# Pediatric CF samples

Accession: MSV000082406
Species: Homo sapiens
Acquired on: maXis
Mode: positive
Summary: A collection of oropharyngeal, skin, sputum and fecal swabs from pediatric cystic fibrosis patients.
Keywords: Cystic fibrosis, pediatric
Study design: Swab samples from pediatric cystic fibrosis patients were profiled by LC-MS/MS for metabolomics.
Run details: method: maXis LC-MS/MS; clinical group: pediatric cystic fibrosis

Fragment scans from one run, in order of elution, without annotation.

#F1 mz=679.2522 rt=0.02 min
365.134 (100), 337.102 (51), 366.135 (12), 338.108 (11),
367.141 (4)

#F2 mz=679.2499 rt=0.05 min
365.135 (100), 337.103 (62), 366.135 (22), 338.108 (12),
367.150 (3), 339.110 (2)

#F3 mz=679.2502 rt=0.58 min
365.134 (100), 337.103 (54), 366.135 (22), 338.107 (11),
367.137 (2), 243.098 (2), 339.124 (2), 365.205 (1)

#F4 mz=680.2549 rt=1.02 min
365.134 (100), 337.103 (43), 366.137 (28), 338.108 (9),
339.107 (2), 337.191 (2), 367.134 (1)

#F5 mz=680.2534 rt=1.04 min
365.133 (100), 337.102 (49), 366.137 (24), 338.104 (9),
367.137 (4), 365.080 (2), 339.101 (2), 368.137 (2),
132.101 (1), 338.219 (1), 488.930 (1), 366.085 (1)

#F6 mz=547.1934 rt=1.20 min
337.101 (100), 338.104 (15), 233.076 (13), 365.133 (6),
339.112 (3), 484.960 (2), 234.085 (2), 507.019 (2),
226.111 (2), 450.972 (2), 215.024 (2), 227.877 (2),
377.187 (2), 175.080 (2), 473.297 (2), 502.058 (2),
272.927 (2), 302.929 (2), 456.829 (2), 394.073 (2),
472.858 (2), 352.063 (2)

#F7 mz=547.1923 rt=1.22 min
337.102 (100), 233.073 (19), 338.110 (12), 435.050 (5),
234.050 (4), 180.892 (3), 337.229 (3), 167.030 (3),
296.154 (3), 186.996 (2), 144.075 (2), 492.934 (2),
399.083 (2), 401.920 (2), 418.866 (2), 232.114 (2),
262.887 (2), 358.867 (2), 384.880 (2), 425.002 (2),
216.908 (2), 328.994 (2)

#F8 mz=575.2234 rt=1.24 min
365.132 (100), 337.105 (99), 261.108 (36), 366.140 (30),
262.114 (16), 233.072 (15), 371.094 (15), 338.105 (9),
527.266 (9), 469.150 (8), 316.960 (7), 478.065 (7),
545.945 (7), 454.989 (7), 566.776 (7), 227.062 (6),
463.965 (6), 370.944 (6), 216.093 (6), 302.866 (6),
389.799 (6), 405.057 (6)

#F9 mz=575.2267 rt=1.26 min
365.132 (100), 337.101 (68), 366.138 (24), 261.105 (22),
233.074 (20), 338.107 (15), 262.111 (13), 158.968 (8),
135.046 (8), 365.806 (7), 517.069 (7), 235.141 (7),
367.144 (7), 313.012 (6), 149.057 (6), 485.073 (6),
475.123 (5), 428.916 (5), 269.136 (5), 368.145 (5),
572.626 (5), 490.956 (5)

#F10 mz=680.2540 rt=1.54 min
365.134 (100), 337.102 (55), 366.140 (20), 338.105 (12),
339.110 (3), 367.146 (2), 365.200 (2), 368.142 (2),
183.101 (2), 243.098 (2), 368.662 (1), 340.110 (1),
338.220 (1), 310.902 (1), 336.992 (1), 556.949 (1),
82.879 (1), 242.066 (1)

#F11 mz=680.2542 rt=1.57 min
365.134 (100), 337.103 (52), 366.137 (23), 338.109 (10),
367.139 (4), 552.838 (1), 243.096 (1), 500.904 (1),
623.773 (1), 457.873 (1), 293.166 (1), 363.791 (1),
662.336 (1)

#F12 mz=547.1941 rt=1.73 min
337.102 (100), 338.105 (19), 233.075 (17), 455.464 (4),
467.070 (4), 233.122 (3), 403.080 (3), 102.053 (3),
373.061 (3), 266.971 (3), 330.049 (3), 493.108 (3),
231.143 (2), 446.197 (2), 398.911 (2), 412.971 (2),
408.064 (2), 407.073 (2), 482.959 (2), 469.114 (2),
339.085 (2), 334.087 (2)

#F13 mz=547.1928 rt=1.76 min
337.101 (100), 338.106 (17), 233.075 (13), 339.105 (6),
336.036 (3), 373.327 (3), 234.078 (3), 350.001 (2),
391.010 (2), 337.053 (2), 399.063 (2), 313.048 (2),
366.997 (2), 417.056 (2), 164.915 (2), 343.940 (2),
370.836 (2), 105.027 (2), 364.929 (2), 337.185 (2),
332.331 (2), 337.213 (2)

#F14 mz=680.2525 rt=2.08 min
365.135 (100), 337.103 (56), 366.135 (28), 338.109 (11),
243.097 (3), 339.112 (2), 367.137 (2), 334.822 (2),
621.388 (1), 365.057 (1), 420.157 (1), 334.959 (1)

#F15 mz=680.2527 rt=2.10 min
365.135 (100), 337.102 (68), 366.138 (26), 338.110 (12),
339.104 (3), 366.180 (2), 376.804 (2), 367.141 (2),
120.021 (2), 365.037 (2), 365.083 (2), 341.263 (1),
368.140 (1), 337.168 (1), 245.096 (1), 294.874 (1),
245.067 (1), 398.800 (1), 467.163 (1), 243.096 (1),
313.074 (1), 354.089 (1)

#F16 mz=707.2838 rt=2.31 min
365.135 (100), 366.138 (25), 373.161 (12), 314.881 (11),
367.137 (9), 485.472 (9), 552.849 (8), 451.035 (8),
566.761 (7), 337.107 (7), 243.098 (7), 462.952 (7),
213.075 (7), 467.160 (7), 368.146 (6), 529.102 (6),
322.824 (6), 336.957 (6), 675.743 (6), 512.883 (6),
365.216 (6), 361.844 (6)

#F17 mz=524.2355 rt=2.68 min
136.072 (100), 337.100 (25), 366.133 (21), 365.128 (18),
249.154 (14), 231.062 (10), 240.088 (9), 230.071 (7),
347.052 (7), 251.100 (7), 248.080 (7), 166.057 (6),
88.036 (6), 240.952 (6), 240.061 (6), 100.080 (6),
133.053 (6), 149.053 (6), 410.204 (6), 181.094 (6),
106.061 (5), 280.083 (5)

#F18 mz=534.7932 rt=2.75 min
337.101 (100), 457.757 (29), 155.080 (22), 534.793 (17),
252.136 (15), 242.107 (14), 338.106 (14), 361.218 (13),
409.237 (13), 127.082 (12), 365.133 (12), 526.299 (11),
195.114 (11), 511.909 (10), 149.056 (10), 113.061 (9),
156.075 (9), 264.149 (9), 349.177 (9), 381.240 (8),
283.170 (8), 122.061 (8)

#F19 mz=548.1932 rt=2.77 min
337.102 (100), 338.107 (20), 233.075 (16), 365.131 (7),
369.103 (5), 120.049 (4), 460.753 (3), 338.344 (3),
296.075 (3), 185.094 (3), 167.003 (3), 199.068 (3),
338.141 (3), 247.099 (3), 318.101 (3), 411.092 (3),
339.111 (3), 119.046 (3), 275.061 (3), 293.072 (3),
309.040 (3), 173.044 (3)

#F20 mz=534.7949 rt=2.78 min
337.102 (100), 155.077 (33), 338.103 (20), 457.752 (17),
127.080 (17), 458.753 (16), 244.126 (15), 365.134 (13),
252.141 (11), 417.216 (9), 409.230 (9), 167.111 (9),
431.207 (8), 353.093 (8), 281.157 (8), 433.121 (8),
224.156 (8), 380.228 (8), 273.066 (8), 449.151 (8),
228.095 (8), 277.107 (8)

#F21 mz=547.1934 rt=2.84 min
337.101 (100), 338.110 (18), 233.076 (11), 229.074 (3),
315.052 (3), 284.095 (3), 349.074 (3), 133.078 (2),
339.106 (2), 501.295 (2), 192.984 (2), 175.063 (2),
199.132 (2), 144.978 (2), 406.007 (2), 235.095 (2),
545.158 (2), 98.039 (2), 228.140 (2), 231.094 (2),
237.049 (2), 121.019 (2)

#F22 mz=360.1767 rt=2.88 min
105.029 (100), 163.074 (43), 106.031 (15), 177.086 (8),
110.066 (6), 333.246 (6), 222.102 (5), 294.188 (5),
219.096 (5), 143.050 (4), 203.069 (4), 211.065 (4),
302.105 (4), 223.019 (4), 303.129 (3), 238.086 (3),
103.051 (3), 322.127 (3), 173.072 (3), 141.111 (3),
250.083 (3), 192.877 (3)

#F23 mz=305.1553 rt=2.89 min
305.156 (100), 94.037 (12), 104.016 (9), 122.035 (8),
190.958 (8), 161.046 (7), 195.080 (7), 159.116 (7),
137.061 (6), 167.997 (6), 232.083 (6), 172.070 (6),
202.012 (6), 110.024 (5), 110.067 (5), 146.033 (5),
171.051 (5), 266.111 (5), 239.112 (5), 139.045 (5),
183.062 (5), 198.014 (5)

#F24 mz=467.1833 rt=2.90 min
467.187 (100), 323.129 (22), 139.035 (15), 261.127 (11),
233.076 (11), 195.081 (8), 269.027 (6), 177.068 (6),
313.100 (6), 227.114 (6), 287.038 (6), 465.196 (6),
233.165 (6), 235.113 (6), 449.176 (6), 230.117 (6),
347.161 (6), 171.145 (5), 214.055 (5), 298.160 (5),
98.091 (5), 247.061 (5)

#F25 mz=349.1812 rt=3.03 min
349.180 (100), 153.051 (89), 106.060 (71), 154.058 (71),
125.056 (61), 139.034 (47), 185.079 (45), 118.062 (19),
146.059 (18), 110.032 (17), 164.050 (15), 121.007 (12),
197.096 (11), 170.055 (11), 160.039 (10), 105.030 (10),
114.031 (9), 114.001 (9), 126.061 (9), 91.051 (8),
95.008 (8), 186.081 (8)

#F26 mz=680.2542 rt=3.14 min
365.134 (100), 337.103 (40), 366.139 (19), 338.107 (7),
367.137 (5), 339.104 (2), 181.044 (1)

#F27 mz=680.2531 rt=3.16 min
365.134 (100), 337.101 (60), 366.137 (18), 338.104 (10),
367.143 (3), 243.094 (3), 339.109 (1), 409.186 (1)

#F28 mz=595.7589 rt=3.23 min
283.150 (100), 337.104 (90), 281.137 (61), 365.132 (36),
593.231 (32), 338.110 (23), 284.156 (20), 249.109 (16),
279.112 (14), 282.140 (12), 366.141 (12), 593.815 (12),
594.238 (12), 102.051 (11), 339.174 (11), 593.076 (10),
385.888 (10), 431.171 (10), 252.118 (9), 495.123 (9),
209.076 (9), 433.116 (9)

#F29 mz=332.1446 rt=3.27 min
149.056 (100), 105.028 (70), 245.104 (26), 150.057 (9),
204.067 (8), 231.056 (8), 191.058 (7), 205.073 (6),
246.113 (4), 203.061 (3), 189.045 (3), 288.147 (3),
77.036 (3), 106.033 (3), 227.108 (3), 216.104 (3),
149.099 (3), 172.062 (3), 223.086 (2), 176.071 (2),
239.114 (2), 231.088 (2)

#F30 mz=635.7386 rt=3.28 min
537.764 (100), 586.756 (100), 587.256 (90), 635.739 (58),
538.258 (50), 337.098 (42), 538.768 (29), 323.144 (18),
587.749 (16), 365.137 (15), 325.196 (14), 446.246 (10),
588.247 (10), 366.133 (9), 516.622 (9), 529.760 (9),
256.098 (9), 435.267 (9), 321.144 (8), 445.743 (8),
371.188 (8), 428.717 (8)
